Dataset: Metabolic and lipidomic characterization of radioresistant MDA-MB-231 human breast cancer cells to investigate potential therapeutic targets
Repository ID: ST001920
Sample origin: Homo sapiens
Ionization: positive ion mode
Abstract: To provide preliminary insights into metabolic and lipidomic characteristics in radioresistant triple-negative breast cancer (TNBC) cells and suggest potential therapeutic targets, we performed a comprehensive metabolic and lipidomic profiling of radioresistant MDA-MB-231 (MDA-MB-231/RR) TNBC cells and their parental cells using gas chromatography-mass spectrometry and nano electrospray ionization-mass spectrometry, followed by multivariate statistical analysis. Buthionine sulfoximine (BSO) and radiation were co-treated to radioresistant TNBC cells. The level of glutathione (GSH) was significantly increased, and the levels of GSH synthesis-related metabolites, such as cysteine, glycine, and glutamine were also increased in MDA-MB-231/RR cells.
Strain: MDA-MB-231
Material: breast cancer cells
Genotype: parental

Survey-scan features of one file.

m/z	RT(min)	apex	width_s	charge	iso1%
1036.2	1.08	2.0e4	4	-	-
944.0	1.08	1.9e4	6	-	-
642.1	1.08	1.9e4	9	-	-
612.2	1.08	1.9e4	1	-	-
644.1	1.08	1.8e4	2	-	-
623.9	1.08	1.7e4	4	-	-
844.2	1.08	1.7e4	3	-	-
532.2	1.08	3.3e4	6	-	-
563.4	1.08	3.1e4	2	-	-
811.4	1.08	2.9e4	2	1	64
823.6	1.08	2.0e4	13	-	-
1045.4	1.08	1.9e4	1	-	-
578.2	1.09	3.1e4	7	-	-
576.6	1.09	2.6e4	9	-	-
773.4	1.09	1.8e4	4	-	-
537.1	1.09	1.7e4	2	-	-
782.6	1.09	3.4e4	10	-	-
790.5	1.09	2.5e4	4	-	-
810.5	1.09	2.4e4	9	-	-
1042.1	1.09	2.1e4	11	1	76
522.8	1.09	2.0e4	11	-	-
591.3	1.09	1.9e4	3	-	-
608.1	1.09	3.5e4	1	-	-
626.4	1.09	2.7e4	2	-	-
775.8	1.09	2.1e4	3	-	-
531.8	1.09	2.0e4	4	-	-
703.5	1.09	2.0e4	6	-	-
616.9	1.09	1.9e4	7	-	-
1039.2	1.09	1.8e4	3	-	-
720.9	1.09	2.1e4	1	-	-
778.4	1.09	1.7e4	1	-	-
609.1	1.09	3.1e4	2	-	-
606.7	1.09	1.8e4	10	-	-
770.5	1.09	1.8e4	3	-	-
777.1	1.09	1.7e4	3	-	-
595.3	1.10	3.5e4	3	-	-
895.6	1.10	2.7e4	9	-	-
808.5	1.10	2.5e4	5	-	-
1034.8	1.10	2.2e4	2	-	-
718.4	1.10	2.1e4	3	1	66
628.1	1.10	1.8e4	12	-	-
944.5	1.10	1.8e4	3	-	-
590.9	1.10	2.2e4	9	-	-
744.4	1.10	1.8e4	7	-	-
733.9	1.10	1.8e4	1	-	-
704.7	1.10	1.7e4	1	-	-
774.8	1.10	2.6e4	9	1	78
718.1	1.10	2.0e4	1	-	-
1041.9	1.10	1.9e4	10	-	-
480.5	1.10	1.8e4	9	-	-
632.8	1.10	1.7e4	2	-	-
563.1	1.10	3.4e4	4	-	-
832.3	1.10	3.0e4	18	-	-
896.0	1.10	2.2e4	3	-	-
580.5	1.10	1.8e4	1	-	-
746.6	1.11	3.3e4	2	-	-
733.1	1.11	2.1e4	1	-	-
813.7	1.11	2.0e4	2	-	-
778.1	1.11	2.0e4	2	-	-
610.3	1.11	3.5e4	8	-	-
734.5	1.11	3.3e4	5	-	-
784.1	1.11	2.1e4	2	-	-
835.4	1.11	2.0e4	7	1	83
772.7	1.11	2.0e4	11	-	-
895.1	1.11	2.0e4	1	-	-
818.1	1.11	3.4e4	2	-	-
585.1	1.11	2.6e4	7	-	-
625.4	1.11	2.2e4	1	-	-
575.8	1.11	2.0e4	5	-	-
564.1	1.11	1.9e4	7	-	-
1044.7	1.11	1.7e4	4	-	-
789.3	1.11	3.2e4	1	-	-
577.8	1.11	2.5e4	7	-	-
833.6	1.11	2.5e4	10	-	-
986.2	1.11	2.1e4	12	-	-
768.7	1.11	2.0e4	2	-	-
814.5	1.11	2.6e4	7	-	-
759.2	1.12	3.2e4	18	-	-
523.2	1.12	1.9e4	1	-	-
821.9	1.12	1.9e4	5	-	-
593.4	1.12	2.7e4	2	-	-
811.5	1.12	2.7e4	5	-	-
504.5	1.12	2.0e4	6	-	-
782.9	1.12	1.8e4	2	-	-
830.8	1.12	1.7e4	1	-	-
778.3	1.12	1.7e4	2	-	-
817.0	1.12	3.0e4	11	-	-
816.3	1.12	2.5e4	6	-	-
632.9	1.12	2.4e4	4	-	-
748.2	1.12	1.8e4	2	-	-
768.5	1.12	3.0e4	5	-	-
576.5	1.12	2.5e4	5	-	-
784.1	1.12	2.2e4	5	-	-
828.6	1.12	1.9e4	3	-	-
1055.5	1.12	1.9e4	2	-	-
775.6	1.12	1.9e4	1	-	-
628.9	1.12	1.7e4	10	-	-
748.5	1.12	2.1e4	3	-	-
792.3	1.12	1.8e4	4	-	-
616.8	1.12	1.8e4	8	-	-
608.2	1.13	2.6e4	3	-	-
624.7	1.13	2.6e4	12	-	-
773.7	1.13	2.2e4	3	-	-
640.6	1.13	1.9e4	22	-	-
624.3	1.13	1.9e4	3	-	-
1057.9	1.13	1.7e4	6	-	-
1087.2	1.13	1.7e4	2	-	-
756.5	1.13	2.1e4	2	-	-
576.2	1.13	2.1e4	6	-	-
592.2	1.13	2.3e4	10	-	-
798.9	1.13	2.3e4	1	-	-
686.2	1.13	2.3e4	3	-	-
834.0	1.13	2.2e4	3	-	-
679.8	1.13	1.9e4	2	-	-
776.6	1.13	1.9e4	4	-	-
843.1	1.13	1.8e4	6	-	-
671.1	1.13	1.7e4	3	-	-
1036.2	1.13	2.6e4	4	-	-
578.4	1.13	2.5e4	1	-	-
1072.4	1.13	1.9e4	2	-	-
831.5	1.13	1.9e4	4	-	-
590.5	1.13	1.8e4	3	-	-
836.9	1.13	1.7e4	3	-	-
630.8	1.13	1.7e4	3	-	-
625.0	1.13	3.2e4	9	-	-
735.6	1.13	2.4e4	8	-	-
780.6	1.13	1.9e4	2	1	69
598.5	1.13	1.9e4	12	-	-
627.3	1.14	2.7e4	4	-	-
721.4	1.14	2.5e4	8	-	-
594.3	1.14	2.5e4	1	-	-
794.6	1.14	2.3e4	8	-	-
783.5	1.14	1.9e4	5	-	-
806.6	1.14	1.9e4	3	-	-
986.5	1.14	1.8e4	0	-	-
718.5	1.14	2.5e4	5	-	-
797.9	1.14	2.2e4	5	-	-
626.6	1.14	2.2e4	4	-	-
746.5	1.14	3.5e4	4	-	-
1009.0	1.14	3.4e4	2	-	-
609.4	1.14	3.2e4	4	-	-
1094.0	1.14	3.1e4	1	-	-
632.5	1.14	2.0e4	1	-	-
985.6	1.14	1.8e4	3	-	-
810.6	1.14	2.5e4	6	-	-
1037.0	1.14	2.3e4	6	-	-
704.5	1.14	2.2e4	6	-	-
684.0	1.14	2.1e4	6	-	-
831.1	1.14	1.9e4	5	-	-
823.8	1.14	1.8e4	6	-	-
563.0	1.14	3.3e4	4	-	-
805.2	1.14	3.0e4	6	-	-
563.5	1.14	2.1e4	2	-	-
782.3	1.14	1.9e4	1	-	-
894.8	1.14	1.8e4	3	-	-
769.5	1.14	1.7e4	4	-	-
608.9	1.15	3.5e4	13	-	-
1029.5	1.15	2.3e4	1	-	-
1169.1	1.15	2.2e4	4	1	65
685.1	1.15	2.0e4	12	-	-
575.7	1.15	1.8e4	4	-	-
834.8	1.15	1.8e4	2	-	-
823.2	1.15	2.4e4	7	-	-
835.1	1.15	2.2e4	2	-	-
766.5	1.15	1.7e4	5	-	-
532.2	1.15	3.1e4	10	-	-
1035.7	1.15	2.7e4	5	-	-
798.6	1.15	2.6e4	9	-	-
826.3	1.15	1.8e4	1	-	-
614.9	1.15	2.6e4	16	-	-
625.6	1.15	2.5e4	2	-	-
629.1	1.15	1.9e4	2	-	-
641.8	1.15	1.9e4	5	-	-
897.0	1.15	1.8e4	5	-	-
774.2	1.15	1.8e4	3	-	-
1068.4	1.15	1.8e4	2	-	-
722.4	1.15	1.8e4	2	-	-
706.4	1.15	3.1e4	5	-	-
576.9	1.15	2.8e4	9	-	-
809.5	1.15	2.2e4	7	-	-
783.0	1.15	2.2e4	1	-	-
763.6	1.15	2.1e4	1	-	-
790.9	1.15	1.9e4	1	-	-
797.4	1.15	1.8e4	10	-	-
564.5	1.15	1.7e4	2	-	-
565.2	1.15	1.7e4	3	-	-
747.2	1.15	1.7e4	2	-	-
593.3	1.16	3.2e4	7	-	-
798.9	1.16	2.2e4	7	-	-
822.2	1.16	2.1e4	3	-	-
1045.4	1.16	1.7e4	4	-	-
594.2	1.16	3.4e4	2	-	-
734.5	1.16	3.2e4	3	-	-
834.1	1.16	2.2e4	15	-	-
772.5	1.16	1.8e4	1	-	-
578.2	1.16	3.0e4	5	-	-
796.5	1.16	2.7e4	6	-	-
814.8	1.16	2.7e4	7	-	-
815.6	1.16	2.6e4	20	-	-
896.6	1.16	2.2e4	8	-	-
